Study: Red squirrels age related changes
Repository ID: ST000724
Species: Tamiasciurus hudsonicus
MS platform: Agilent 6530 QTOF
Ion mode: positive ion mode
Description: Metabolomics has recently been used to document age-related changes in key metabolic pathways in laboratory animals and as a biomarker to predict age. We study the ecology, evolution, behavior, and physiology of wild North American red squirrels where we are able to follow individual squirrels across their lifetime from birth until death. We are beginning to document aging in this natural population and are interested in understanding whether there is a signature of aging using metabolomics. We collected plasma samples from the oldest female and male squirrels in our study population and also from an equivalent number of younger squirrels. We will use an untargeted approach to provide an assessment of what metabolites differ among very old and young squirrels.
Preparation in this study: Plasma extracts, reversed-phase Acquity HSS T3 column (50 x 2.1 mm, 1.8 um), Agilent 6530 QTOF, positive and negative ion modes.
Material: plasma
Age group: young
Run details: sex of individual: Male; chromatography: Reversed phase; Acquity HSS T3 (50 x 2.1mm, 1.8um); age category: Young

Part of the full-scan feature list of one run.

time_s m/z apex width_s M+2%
40 275.931 2.8e3 3 -
41 277.189 1.5e4 2 -
41 276.097 1.3e4 4 -
41 143.011 1.3e4 2 -
41 427.077 1.2e4 4 -
41 168.075 1.0e4 3 -
41 160.013 1.0e4 4 -
41 268.032 8.5e3 2 -
41 449.060 7.8e3 3 -
41 143.095 7.3e3 2 -
41 288.207 7.0e3 2 -
41 143.056 5.9e3 3 -
41 267.038 5.9e3 3 -
41 189.051 5.7e3 3 -
41 286.101 5.7e3 2 -
41 248.182 4.9e3 2 -
41 277.019 4.7e3 3 -
41 471.045 4.6e3 4 -
41 527.142 4.5e3 3 -
41 349.079 4.5e3 2 -
41 229.114 4.4e3 2 -
41 310.019 4.1e3 2 -
41 102.070 3.8e3 2 -
41 308.081 3.5e3 3 -
41 381.058 2.9e3 3 -
41 257.053 2.7e3 2 -
41 202.158 7.7e3 2 -
41 460.185 4.9e3 3 -
41 192.035 4.1e3 4 -
41 149.083 3.1e3 4 -
42 301.095 3.8e3 2 -
42 400.055 3.7e3 3 -
42 221.989 3.0e3 3 -
43 132.971 4.8e3 3 -
43 212.961 3.2e3 3 -
44 64.994 5.1e3 3 -
44 73.015 4.1e3 3 -
44 235.150 2.9e3 3 -
44 258.970 1.2e4 3 -
44 176.087 1.2e4 3 -
44 686.992 7.6e3 3 -
44 316.926 7.2e3 4 -
44 708.975 4.8e3 3 -
44 252.959 4.8e3 4 -
44 114.056 4.5e3 3 -
44 901.006 3.8e3 2 -
44 376.048 3.8e3 4 -
44 310.103 3.6e3 5 -
45 429.015 1.8e4 4 -
45 472.981 1.3e4 3 -
45 129.008 1.0e4 3 -
45 439.034 8.6e3 4 -
45 665.010 8.4e3 3 -
45 230.979 5.9e3 4 -
45 643.026 4.3e3 3 -
45 494.961 4.2e3 4 -
45 730.957 3.0e3 2 -
45 356.938 2.8e3 4 -
46 229.141 3.1e3 4 -
47 267.053 3.3e3 4 -
47 221.183 5.2e3 3 -
47 169.055 4.3e3 8 -
48 165.011 6.2e3 3 -
48 114.064 4.4e3 6 -
48 187.056 3.6e3 5 -
48 198.087 3.5e3 7 -
49 143.029 1.8e4 4 -
49 143.066 1.4e4 13 -
49 160.128 1.3e4 5 -
49 129.052 6.6e3 5 -
49 194.022 5.0e3 9 -
50 172.039 1.1e4 14 -
50 170.077 3.9e3 5 -
50 175.001 1.1e4 13 -
50 164.919 5.4e3 9 -
50 181.008 5.2e3 4 -
50 156.073 3.4e3 5 -
50 276.108 3.2e3 8 -
51 286.119 1.2e4 5 -
51 308.102 3.9e3 5 -
51 113.025 3.6e3 5 -
51 170.038 3.3e3 5 -
51 247.199 5.3e3 5 -
51 233.981 4.4e3 6 -
51 91.039 3.0e3 4 -
51 146.041 2.9e3 4 -
52 219.024 4.1e3 8 -
52 143.115 6.3e3 4 -
53 162.052 8.3e3 7 -
53 142.937 6.3e3 12 -
53 295.065 1.9e4 12 -
53 254.123 1.5e4 3 -
53 84.044 7.4e3 4 -
53 219.095 7.3e3 5 -
53 155.040 7.1e3 6 -
53 174.037 6.5e3 3 -
54 289.211 4.2e3 5 -
54 128.068 3.9e3 6 -
55 309.057 4.4e3 7 -
55 140.030 9.3e3 7 -
56 267.057 9.0e3 5 -
56 189.122 8.8e3 4 -
56 76.038 5.6e3 5 -
56 190.992 4.2e3 5 -
56 139.048 7.2e3 6 -
56 245.075 3.4e3 6 -
56 214.064 2.9e3 5 -
57 186.106 3.1e3 5 -
57 226.054 6.6e3 4 -
57 174.048 4.1e3 3 -
58 74.022 9.6e3 6 -
58 266.122 5.1e3 7 -
58 124.038 3.8e3 10 -
58 229.152 3.0e3 7 -
58 212.051 5.6e3 4 -
58 190.072 4.2e3 3 -
59 176.099 4.0e3 9 -
59 56.048 6.5e3 5 -
59 102.053 4.1e3 6 -
59 110.010 3.0e3 7 -
60 286.095 8.6e3 5 -
60 175.007 6.6e3 2 -
60 123.042 4.8e3 8 -
60 293.233 3.0e3 4 -
61 161.005 3.4e3 4 -
61 143.064 1.4e4 3 -
61 119.015 7.8e3 6 -
61 95.008 4.9e3 6 -
61 85.063 4.4e3 4 -
61 65.003 4.0e3 4 -
61 119.042 4.0e3 10 -
61 71.047 3.3e3 5 -
62 280.135 3.5e3 6 -
62 117.052 3.2e3 2 -
62 168.095 9.2e3 6 -
62 116.102 5.3e3 3 -
62 154.042 4.5e3 7 -
63 129.013 1.4e4 3 -
63 236.995 1.2e4 4 -
63 351.047 4.9e3 3 -
63 114.053 3.6e3 4 -
63 58.064 3.3e3 6 -
63 429.024 3.3e3 4 -
63 129.105 7.2e3 4 -
64 147.073 8.6e3 10 -
64 319.123 7.5e3 6 -
65 197.985 4.9e3 3 -
65 229.030 3.2e3 4 -
65 156.069 4.8e3 16 -
66 273.084 1.1e4 5 -
66 194.078 5.5e3 5 -
66 202.591 5.2e3 5 -
67 175.005 1.1e4 4 -
68 162.111 5.1e3 19 -
68 101.024 3.1e3 5 -
68 143.032 3.0e3 11 -
69 203.054 1.2e4 14 -
69 142.086 9.0e3 8 -
69 172.041 1.3e4 6 -
70 166.064 8.4e3 8 -
70 208.064 3.3e3 7 -
71 427.110 1.0e4 8 6
71 139.051 9.2e3 9 -
71 208.066 3.5e3 5 -
72 158.154 8.4e3 7 -
73 148.098 8.9e3 13 -
73 84.045 6.0e3 6 -
73 276.104 3.9e3 8 -
73 141.958 6.9e3 25 -
73 157.047 2.8e3 5 -
74 152.033 1.3e4 4 -
74 107.070 3.5e3 7 -
75 76.039 8.0e3 4 -
75 290.135 3.2e3 5 -
75 132.070 1.2e4 6 -
76 192.070 4.9e3 6 -
76 383.155 4.1e3 6 -
77 114.057 4.2e3 8 -
77 155.045 3.0e3 7 -
77 88.039 1.3e4 9 -
77 276.090 6.6e3 3 -
77 147.002 5.8e3 5 -
77 86.060 3.4e3 5 -
77 90.054 3.1e3 4 -
78 167.077 1.8e4 7 -
78 125.020 1.5e4 6 -
78 145.096 1.3e4 6 -
78 204.130 9.8e3 4 -
78 128.070 3.1e3 13 -
78 230.156 3.0e3 16 -
78 197.984 5.8e3 6 -
78 229.028 3.8e3 3 -
78 161.099 3.6e3 7 -
78 116.104 2.7e3 11 -
79 140.067 8.4e3 9 -
79 147.071 9.0e3 6 -
80 123.043 1.5e4 6 -
80 233.110 3.1e3 9 -
80 240.096 3.0e3 6 -
80 258.111 2.9e3 9 -
80 147.042 1.1e4 5 -
80 450.161 9.2e3 6 -
80 119.048 7.9e3 6 -
80 363.154 4.0e3 5 -
80 231.109 3.9e3 4 -
80 175.116 3.5e3 21 -
80 176.098 3.5e3 4 -
81 229.154 1.7e4 24 -
81 472.144 4.5e3 5 -
81 221.092 3.6e3 11 -
81 212.054 3.1e3 4 -
81 188.127 9.2e3 8 -
81 575.127 5.1e3 24 17
83 113.035 7.8e3 5 -
83 267.059 6.0e3 6 -
83 245.080 3.7e3 4 -
84 203.054 5.6e3 18 -
84 613.158 5.5e3 6 -
84 307.585 4.4e3 4 -
84 233.060 2.9e3 5 -
84 149.018 2.7e3 7 -
84 127.036 8.7e3 7 -
84 276.100 6.3e3 9 -
85 160.129 1.5e4 8 -
85 222.080 5.3e3 4 -
86 69.070 1.0e4 11 -
86 171.063 2.9e3 6 -
87 519.156 2.8e3 9 -
88 241.153 3.4e3 21 -
88 164.074 3.3e3 17 -
88 76.040 4.0e3 5 -
90 147.074 6.3e3 12 -
90 142.941 3.1e3 14 -
91 307.045 1.5e4 10 12
91 176.072 5.7e3 5 -
91 432.236 5.7e3 10 -
92 176.075 5.1e3 4 -
92 174.123 3.6e3 7 -
93 340.197 8.6e3 3 -
93 231.084 6.7e3 5 -
98 278.126 1.1e4 5 -
98 238.156 9.9e3 10 -
98 432.158 3.2e3 15 -
101 185.042 2.8e3 4 -
102 129.064 3.1e3 5 -
102 210.080 6.9e3 5 -
102 146.079 5.0e3 7 -
102 105.528 2.8e3 6 -
103 232.064 6.6e3 4 -
103 222.081 8.6e3 4 -
103 130.074 5.7e3 4 -
103 142.086 5.4e3 10 -
103 215.027 2.8e3 7 -
104 72.081 4.6e3 49 -
104 194.116 3.2e3 34 -
105 182.079 9.5e3 8 -
106 297.199 3.6e3 4 -
107 144.067 1.6e4 3 -
107 166.048 7.5e3 5 -
107 116.070 3.0e3 48 -
108 128.071 4.6e3 16 -
108 178.111 3.4e3 9 -
109 203.077 5.7e3 6 -
109 268.105 1.3e4 8 -
109 231.084 1.0e4 5 -
110 175.048 1.7e4 12 -
110 221.092 1.1e4 10 -
110 136.041 7.3e3 11 -
110 115.039 5.6e3 10 -
110 293.243 4.6e3 9 -
111 443.130 6.3e3 6 -
112 152.057 1.7e4 6 -
112 552.181 4.9e3 4 -
112 168.063 4.0e3 6 -
113 147.076 3.1e3 23 -
113 294.155 1.2e4 12 -
115 211.087 8.1e3 8 -
115 276.145 3.7e3 11 -
115 145.062 3.7e3 2 -
115 186.058 6.1e3 10 -
118 190.107 9.5e3 7 -
120 180.068 4.0e3 8 -
120 130.085 4.0e3 35 -
120 202.052 5.2e3 9 -
121 61.040 4.7e3 14 -
121 203.056 4.2e3 13 -
121 262.165 1.8e4 6 -
123 212.091 6.4e3 6 -
124 174.112 1.1e4 8 -
125 220.100 4.0e3 11 -
127 189.106 5.4e3 5 -
127 189.104 5.9e3 5 -
128 279.103 5.1e3 5 -
128 139.038 4.0e3 13 -
129 169.049 5.8e3 6 -
129 252.124 7.9e3 7 -
133 166.048 1.2e4 5 -
133 98.060 2.7e3 6 -
134 136.075 7.3e3 9 -
134 94.066 8.0e3 9 -
134 231.074 6.0e3 9 -
134 163.085 5.2e3 4 -
135 158.154 3.5e3 7 -
137 84.960 4.9e3 45 -
137 141.052 3.8e3 7 -
138 101.060 5.5e3 11 -
138 161.565 3.4e3 5 -
138 97.969 3.0e3 45 -
139 153.065 9.7e3 4 11
139 169.061 4.5e3 12 -
139 245.149 3.4e3 14 -
139 151.096 5.0e3 11 -
139 247.128 4.3e3 11 -
140 367.150 4.9e3 8 -
140 194.116 2.9e3 16 -
140 267.134 3.1e3 13 -
141 172.977 6.8e3 45 -
145 141.958 1.6e4 47 -
145 158.003 4.6e3 44 -
145 125.058 3.5e3 7 -
145 203.057 3.1e3 16 -
146 279.101 1.1e4 4 9
146 144.100 5.5e3 6 -
146 201.073 4.0e3 4 -
146 182.985 4.1e3 45 -
147 74.024 5.3e3 7 -
149 241.059 3.2e3 4 -
149 328.089 2.8e3 3 -
149 84.930 3.8e3 10 -
149 245.114 2.9e3 4 -
151 534.167 2.9e3 4 -
151 137.014 2.7e3 10 -
152 325.020 3.1e3 4 -
152 190.072 3.2e3 7 -
153 247.093 7.1e3 4 -
153 107.017 3.3e3 8 -
153 303.037 1.3e4 5 -
153 311.091 4.6e3 8 -
154 267.098 8.7e3 7 -
154 100.081 5.0e3 8 -
154 876.227 1.4e4 5 24
154 103.023 1.0e4 8 -
155 521.133 1.2e4 6 15
155 733.118 4.8e3 6 23
155 148.043 3.8e3 8 -
155 534.182 2.9e3 3 -
155 298.080 6.3e3 7 -
156 239.046 9.8e3 10 -
156 237.052 4.3e3 9 -
163 151.060 6.6e3 4 -
163 223.086 4.3e3 6 -
163 283.103 4.0e3 4 -
164 144.100 3.8e3 5 -
165 86.096 5.1e3 46 -
165 118.086 6.4e3 55 -
166 72.081 2.7e3 55 -
166 230.095 4.4e3 9 -
166 173.127 4.0e3 7 -
167 195.110 4.0e3 6 -
167 281.149 3.2e3 6 -
168 203.078 4.9e3 9 -
170 221.090 3.2e3 16 -
171 302.196 6.8e3 5 -
171 366.125 3.5e3 10 -
171 260.093 3.0e3 9 -
172 157.084 4.2e3 7 -
172 97.969 3.2e3 55 -
173 311.124 7.8e3 5 -
174 158.002 4.0e3 20 -
175 199.107 5.5e3 12 -
176 276.180 5.0e3 5 -
179 229.073 5.0e3 8 -
179 203.069 3.4e3 4 -
179 141.054 7.2e3 8 -
180 221.092 3.0e3 15 -
180 185.078 1.2e4 10 -
181 127.075 6.3e3 5 -
182 485.091 4.4e3 12 -
182 182.078 2.9e3 15 -
183 140.070 1.4e4 5 -
183 204.123 2.9e3 5 -
183 386.144 3.3e3 9 -
184 307.667 7.3e3 4 -
185 144.101 7.2e3 8 -
186 141.052 4.3e3 4 -
187 188.091 2.9e3 5 -
188 142.086 4.0e3 48 -
188 253.980 3.0e3 6 -
189 61.040 3.4e3 10 -
190 208.133 3.6e3 9 -
191 158.023 1.0e4 8 -
191 171.063 6.0e3 7 -
192 114.091 4.6e3 7 -
192 178.090 1.5e4 7 -
194 419.182 3.7e3 4 -
195 146.117 1.1e4 7 -
196 100.112 2.8e3 6 -
198 385.195 7.2e3 7 -
198 309.179 3.9e3 6 -
199 126.090 5.1e3 9 -
